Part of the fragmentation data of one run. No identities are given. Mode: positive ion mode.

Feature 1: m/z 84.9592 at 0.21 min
s, 40-100%: 84.959
w, 0-10%: 74.976 / 81.533

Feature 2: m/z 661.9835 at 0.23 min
s, 40-100%: 203.049 / 216.919 / 232.896 / 659.981
m, 10-40%: 96.921 / 208.892 / 214.841 / 218.916 / 294.865 / 304.820 / 404.004 / 418.983 / 476.938 / 480.867 / 498.800 / 534.897 / 578.861 / 661.979

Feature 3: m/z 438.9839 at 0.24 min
s, 40-100%: 403.007
m, 10-40%: 80.946 / 381.021 / 404.007
w, 0-10%: 82.945 / 198.860 / 200.858 / 207.015 / 208.895 / 254.824 / 255.030 / 256.822 / 258.814 / 261.010 / 261.047 / 293.089 / 320.790

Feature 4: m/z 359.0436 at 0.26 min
s, 40-100%: 359.043
m, 10-40%: 269.049
w, 0-10%: 160.032 / 178.008 / 178.060 / 180.000 / 189.057 / 192.053 / 199.991 / 204.024 / 226.007 / 255.031 / 257.051 / 270.041 / 270.972 / 301.036 / 315.053 / 341.021

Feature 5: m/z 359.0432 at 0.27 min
s, 40-100%: 359.043
m, 10-40%: 269.050 / 301.037
w, 0-10%: 134.019 / 146.018 / 160.026 / 178.004 / 179.017 / 189.062 / 199.991 / 203.075 / 204.022 / 226.006 / 255.037 / 257.047 / 270.051 / 287.059 / 315.051

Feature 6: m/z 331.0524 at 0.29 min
s, 40-100%: 331.053
m, 10-40%: 243.065 / 287.056
w, 0-10%: 153.032 / 162.051 / 182.889 / 194.071 / 195.042 / 203.049 / 225.055 / 226.058 / 244.069 / 250.923 / 261.076 / 269.048 / 271.912 / 287.126 / 305.068

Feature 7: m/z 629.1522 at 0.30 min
s, 40-100%: 337.061
m, 10-40%: 315.081 / 338.065
w, 0-10%: 339.063 / 629.158

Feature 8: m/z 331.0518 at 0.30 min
s, 40-100%: 331.053
m, 10-40%: 243.067 / 287.057 / 305.065
w, 0-10%: 194.024 / 199.076 / 203.049 / 204.082 / 211.068 / 216.958 / 225.056 / 234.973 / 245.258 / 261.084 / 265.061 / 269.044 / 288.157 / 308.048

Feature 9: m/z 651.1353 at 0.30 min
s, 40-100%: 315.079 / 359.044
m, 10-40%: 316.083 / 651.133
w, 0-10%: 269.050 / 360.043 / 403.003 / 438.981

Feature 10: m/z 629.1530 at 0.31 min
s, 40-100%: 337.061
m, 10-40%: 315.079 / 338.065 / 629.154

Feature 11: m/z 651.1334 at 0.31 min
s, 40-100%: 315.079 / 359.043
m, 10-40%: 316.084 / 651.134
w, 0-10%: 199.988 / 269.046 / 337.062 / 360.046

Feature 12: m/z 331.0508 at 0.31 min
s, 40-100%: 331.052
m, 10-40%: 287.057 / 305.065
w, 0-10%: 149.068 / 164.917 / 165.033 / 171.043 / 172.028 / 183.041 / 189.049 / 225.052 / 243.061 / 244.061 / 251.033 / 261.076 / 289.031 / 293.017 / 317.044

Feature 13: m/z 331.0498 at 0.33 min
s, 40-100%: 331.053
m, 10-40%: 287.055
w, 0-10%: 116.985 / 155.051 / 181.065 / 195.039 / 199.068 / 207.047 / 217.088 / 225.059 / 235.093 / 243.064 / 251.041 / 261.080 / 269.045 / 288.053 / 302.376 / 305.067

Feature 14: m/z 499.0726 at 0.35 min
s, 40-100%: 331.046
m, 10-40%: 164.923 / 287.053 / 293.097 / 305.071 / 349.066
w, 0-10%: 124.993 / 153.026 / 199.070 / 225.055 / 230.034 / 243.060 / 244.068 / 288.980 / 332.045 / 333.045 / 353.030 / 373.018

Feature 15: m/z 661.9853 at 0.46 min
s, 40-100%: 659.987
m, 10-40%: 315.079 / 359.046 / 481.984 / 622.029
w, 0-10%: 203.058 / 211.106 / 258.080 / 304.047 / 361.963 / 394.072 / 410.973 / 476.008 / 496.944 / 543.381 / 623.009 / 644.906 / 659.762

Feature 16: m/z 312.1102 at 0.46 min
s, 40-100%: 132.106 / 143.056 / 145.052 / 150.056 / 158.994 / 164.924 / 182.042 / 182.131 / 201.014 / 222.942 / 248.093 / 256.046 / 257.073 / 310.104 / 310.166
m, 10-40%: 210.054 / 271.075

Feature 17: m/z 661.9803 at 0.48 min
s, 40-100%: 659.988
m, 10-40%: 375.009 / 622.027
w, 0-10%: 149.016 / 275.102 / 277.023 / 282.915 / 306.920 / 403.007 / 411.011 / 464.917 / 500.041 / 506.880 / 534.886 / 539.997 / 562.020 / 564.998 / 616.044

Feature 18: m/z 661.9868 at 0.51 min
s, 40-100%: 659.985
m, 10-40%: 622.036
w, 0-10%: 276.155 / 315.077 / 353.026 / 362.046 / 394.830 / 396.909 / 479.000 / 480.964 / 482.861 / 487.902 / 558.891 / 597.754 / 621.988 / 658.949 / 659.781 / 659.925

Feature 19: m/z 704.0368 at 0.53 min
s, 40-100%: 644.009
m, 10-40%: 338.872 / 595.872 / 645.017 / 645.062 / 704.030
w, 0-10%: 80.948 / 347.880 / 412.909 / 433.003 / 468.709 / 470.818 / 474.990 / 522.937 / 572.900 / 627.508 / 642.925 / 702.073

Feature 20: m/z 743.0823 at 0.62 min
s, 40-100%: 644.008
m, 10-40%: 122.058 / 645.026
w, 0-10%: 164.919 / 210.051 / 246.041 / 444.965 / 514.802 / 531.864 / 606.845 / 609.872 / 618.966 / 619.233 / 643.939 / 645.829 / 668.864 / 684.148 / 741.087

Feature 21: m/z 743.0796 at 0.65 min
s, 40-100%: 644.010
m, 10-40%: 122.059 / 645.023
w, 0-10%: 123.062 / 352.128 / 360.909 / 364.056 / 372.956 / 465.893 / 468.933 / 491.418 / 567.888 / 573.032 / 591.939 / 608.926 / 614.902 / 646.519 / 705.969

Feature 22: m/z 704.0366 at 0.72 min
s, 40-100%: 644.012
m, 10-40%: 646.016
w, 0-10%: 88.063 / 184.057 / 288.854 / 450.858 / 497.972 / 537.922 / 538.020 / 546.903 / 567.819 / 608.041 / 611.922 / 644.549 / 645.018 / 645.900 / 647.992 / 685.968

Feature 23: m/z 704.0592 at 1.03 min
s, 40-100%: 644.010
m, 10-40%: 645.022
w, 0-10%: 392.983 / 423.071 / 541.326 / 572.431 / 573.957 / 578.015 / 596.978 / 602.031 / 643.932 / 644.974 / 652.385 / 676.322

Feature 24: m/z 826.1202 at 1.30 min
s, 40-100%: 622.026
m, 10-40%: 188.070 / 189.074 / 205.099 / 623.032
w, 0-10%: 140.971 / 202.956 / 206.904 / 347.901 / 460.863 / 461.444 / 621.942 / 624.050 / 643.731 / 644.003 / 744.040 / 756.393 / 759.870

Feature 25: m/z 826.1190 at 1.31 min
s, 40-100%: 622.030
m, 10-40%: 188.070 / 205.097
w, 0-10%: 199.000 / 206.100 / 540.002 / 623.034 / 624.029 / 775.213

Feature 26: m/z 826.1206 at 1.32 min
s, 40-100%: 205.096 / 622.033
m, 10-40%: 188.070 / 623.035
w, 0-10%: 207.107 / 539.980 / 621.954 / 624.032 / 644.005 / 692.857

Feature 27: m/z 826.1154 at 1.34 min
s, 40-100%: 622.030
m, 10-40%: 188.070 / 205.097 / 623.030
w, 0-10%: 189.075 / 621.954 / 644.014

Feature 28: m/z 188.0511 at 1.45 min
s, 40-100%: 146.060
m, 10-40%: 118.068 / 144.079 / 147.062
w, 0-10%: 81.101 / 142.889 / 144.049 / 170.063

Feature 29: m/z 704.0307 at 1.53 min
s, 40-100%: 644.013
m, 10-40%: 645.014
w, 0-10%: 162.007 / 216.924 / 270.979 / 406.997 / 461.890 / 475.874 / 535.001 / 596.872 / 602.465 / 622.000 / 643.920 / 645.122 / 645.987

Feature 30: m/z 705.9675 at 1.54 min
s, 40-100%: 644.010
m, 10-40%: 645.014
w, 0-10%: 514.787 / 565.855 / 598.953

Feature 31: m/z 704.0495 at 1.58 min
s, 40-100%: 644.018
m, 10-40%: 645.013
w, 0-10%: 83.021 / 86.100 / 262.863 / 304.929 / 314.880 / 324.036 / 344.871 / 388.935 / 464.824 / 494.811 / 497.960 / 582.762 / 639.958 / 643.956

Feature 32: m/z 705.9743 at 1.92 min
s, 40-100%: 644.012
m, 10-40%: 645.018
w, 0-10%: 271.764 / 300.959 / 643.913

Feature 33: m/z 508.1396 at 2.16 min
s, 40-100%: 198.059
m, 10-40%: 151.100 / 166.083 / 168.101 / 199.044 / 200.055 / 311.088 / 505.757 / 508.141
w, 0-10%: 165.027 / 177.056 / 182.040 / 238.965 / 342.145 / 342.895 / 372.814 / 432.969 / 446.960

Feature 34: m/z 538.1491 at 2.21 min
s, 40-100%: 198.057
m, 10-40%: 151.101 / 152.100 / 168.102 / 180.046 / 195.029 / 199.060 / 341.097 / 538.152
w, 0-10%: 82.943 / 122.095 / 136.075 / 151.068 / 166.069 / 362.114 / 371.066 / 436.534 / 489.802

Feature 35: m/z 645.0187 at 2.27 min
s, 40-100%: 645.013
m, 10-40%: 273.925 / 274.091 / 401.120 / 460.852 / 554.916 / 580.936 / 581.918 / 587.303
w, 0-10%: 372.909 / 428.928 / 490.801 / 500.820 / 542.832 / 573.455 / 589.494 / 602.921 / 642.496

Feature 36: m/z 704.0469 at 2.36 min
s, 40-100%: 644.013
m, 10-40%: 645.005 / 646.014
w, 0-10%: 172.035 / 334.864 / 371.030 / 449.869 / 458.766 / 482.941 / 497.992 / 580.805 / 621.617 / 640.997 / 645.039 / 679.973 / 684.934 / 685.935

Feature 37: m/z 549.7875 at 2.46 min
s, 40-100%: 549.788
m, 10-40%: 110.070
w, 0-10%: 159.092 / 165.081 / 175.116 / 197.093 / 271.028 / 288.199 / 293.009 / 296.148 / 314.989 / 324.103 / 324.141 / 339.127 / 341.184 / 452.817 / 537.540 / 540.791

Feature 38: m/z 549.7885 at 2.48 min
s, 40-100%: 549.788
m, 10-40%: 110.071 / 296.149
w, 0-10%: 135.869 / 158.098 / 170.061 / 195.086 / 197.022 / 201.133 / 247.099 / 253.169 / 293.014 / 368.977 / 466.948 / 467.020 / 512.031 / 518.136 / 523.054

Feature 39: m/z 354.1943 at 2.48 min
s, 40-100%: 120.081
m, 10-40%: 158.090 / 167.080 / 175.121 / 210.125 / 245.131 / 254.162 / 293.016 / 322.185 / 344.995
w, 0-10%: 194.137 / 195.111 / 209.139 / 237.132 / 274.157 / 305.900 / 308.683 / 348.185

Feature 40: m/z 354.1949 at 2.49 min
s, 40-100%: 120.081
m, 10-40%: 121.083 / 175.118 / 176.113 / 210.127 / 216.122 / 254.161 / 299.682 / 321.676 / 322.190
w, 0-10%: 182.974 / 183.118 / 195.120 / 212.140 / 251.135 / 262.153 / 348.207 / 349.198

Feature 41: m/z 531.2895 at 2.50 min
s, 40-100%: 531.290
m, 10-40%: 124.034 / 156.957 / 211.157 / 288.101 / 320.370 / 322.174 / 355.096 / 399.198 / 420.880 / 431.243 / 460.849 / 515.206 / 522.781
w, 0-10%: 175.119 / 470.213 / 491.168 / 522.268

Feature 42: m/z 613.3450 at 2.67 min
s, 40-100%: 613.346
m, 10-40%: 455.954 / 525.172
w, 0-10%: 135.003 / 228.166 / 260.935 / 309.993 / 333.098 / 341.746 / 342.903 / 424.817 / 436.024 / 436.951 / 452.842 / 485.201 / 490.909 / 552.087 / 593.333

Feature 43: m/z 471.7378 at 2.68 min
s, 40-100%: 86.096
m, 10-40%: 86.075 / 132.102 / 133.106 / 201.122 / 296.151 / 332.223 / 372.813 / 392.210 / 429.060
w, 0-10%: 173.132 / 216.099 / 245.188 / 349.155 / 353.147 / 374.668 / 397.182 / 453.083

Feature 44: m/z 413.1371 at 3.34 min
s, 40-100%: 142.938
m, 10-40%: 125.101 / 144.936 / 186.147 / 365.137 / 411.224
w, 0-10%: 143.942 / 160.041 / 183.992 / 208.844 / 210.905 / 250.143 / 264.161 / 272.887 / 287.088 / 323.133 / 372.895 / 411.302

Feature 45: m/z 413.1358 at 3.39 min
s, 40-100%: 142.938
m, 10-40%: 160.949
w, 0-10%: 80.945 / 144.938 / 147.118 / 272.205 / 335.136 / 354.787 / 375.114 / 375.206 / 411.295

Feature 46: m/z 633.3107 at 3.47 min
s, 40-100%: 457.278 / 633.308
m, 10-40%: 281.243
w, 0-10%: 124.075 / 133.080 / 248.110 / 257.225 / 282.249 / 288.966 / 382.324 / 418.347 / 419.338 / 422.858 / 437.377 / 453.093 / 458.281 / 459.303 / 596.237

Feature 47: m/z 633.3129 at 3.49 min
s, 40-100%: 281.244 / 457.277 / 633.305
m, 10-40%: 181.009 / 199.019 / 273.222 / 299.134 / 437.385 / 438.240 / 454.306 / 458.286 / 536.713 / 610.921 / 631.026
w, 0-10%: 157.084 / 382.305 / 414.233 / 427.149

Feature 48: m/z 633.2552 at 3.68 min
s, 40-100%: 299.140 / 633.255
m, 10-40%: 300.144 / 427.148 / 429.167
w, 0-10%: 199.114 / 205.096 / 249.079 / 287.139 / 327.090 / 378.251 / 408.176 / 453.164 / 459.357 / 470.994 / 495.213 / 509.047 / 567.764

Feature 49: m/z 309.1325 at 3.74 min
s, 40-100%: 309.131
m, 10-40%: 206.887 / 237.082
w, 0-10%: 141.056 / 184.941 / 251.096

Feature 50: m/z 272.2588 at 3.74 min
s, 40-100%: 254.249 / 272.261
w, 0-10%: 212.976 / 255.250 / 256.263

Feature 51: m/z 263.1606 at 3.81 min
s, 40-100%: 263.162
m, 10-40%: 244.946 / 254.120
w, 0-10%: 179.950 / 244.123

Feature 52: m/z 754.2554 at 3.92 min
s, 40-100%: 299.139 / 584.265
m, 10-40%: 286.130 / 300.142 / 450.111 / 452.115 / 468.120 / 585.268
w, 0-10%: 214.102 / 241.093 / 258.112 / 274.129 / 469.113 / 554.301 / 586.268 / 586.297 / 736.248 / 749.392

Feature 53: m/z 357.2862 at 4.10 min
s, 40-100%: 357.281
m, 10-40%: 81.068 / 95.086 / 105.070 / 161.129 / 193.124 / 207.112 / 221.154 / 225.183 / 248.173 / 271.004 / 275.206 / 339.246
w, 0-10%: 177.127 / 189.164 / 235.157 / 250.186 / 256.220

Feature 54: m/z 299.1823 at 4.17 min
s, 40-100%: 299.179
m, 10-40%: 253.183
w, 0-10%: 81.074 / 130.073 / 154.164 / 163.114 / 173.135 / 175.026 / 215.883 / 227.972 / 248.908 / 283.283 / 297.251

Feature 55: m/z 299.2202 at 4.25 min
s, 40-100%: 299.218
m, 10-40%: 237.029
w, 0-10%: 111.116 / 169.103 / 182.111 / 183.120 / 256.830 / 257.247 / 279.232 / 282.276

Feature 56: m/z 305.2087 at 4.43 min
s, 40-100%: 305.210
m, 10-40%: 212.231 / 243.136 / 303.266
w, 0-10%: 150.100 / 195.139 / 223.136 / 232.964 / 286.087

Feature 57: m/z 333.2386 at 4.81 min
s, 40-100%: 333.243
w, 0-10%: 80.944 / 116.965 / 121.015 / 153.091 / 201.151 / 205.156 / 216.919 / 258.857 / 269.149 / 290.091 / 304.070 / 331.264

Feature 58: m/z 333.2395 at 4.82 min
s, 40-100%: 333.240
w, 0-10%: 82.941 / 143.129 / 161.024 / 162.898 / 210.907 / 240.268 / 248.002 / 275.194 / 277.131 / 290.816 / 292.174 / 307.215

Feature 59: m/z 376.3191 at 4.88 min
s, 40-100%: 376.321
m, 10-40%: 343.224 / 343.825
w, 0-10%: 287.321 / 317.147 / 317.199 / 317.867 / 332.302 / 337.303 / 339.161

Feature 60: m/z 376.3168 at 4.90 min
s, 40-100%: 376.319
w, 0-10%: 221.148 / 296.244 / 315.238 / 352.772 / 357.286

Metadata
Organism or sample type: Homo sapiens
MS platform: maXis
Study: DrugMetabolism
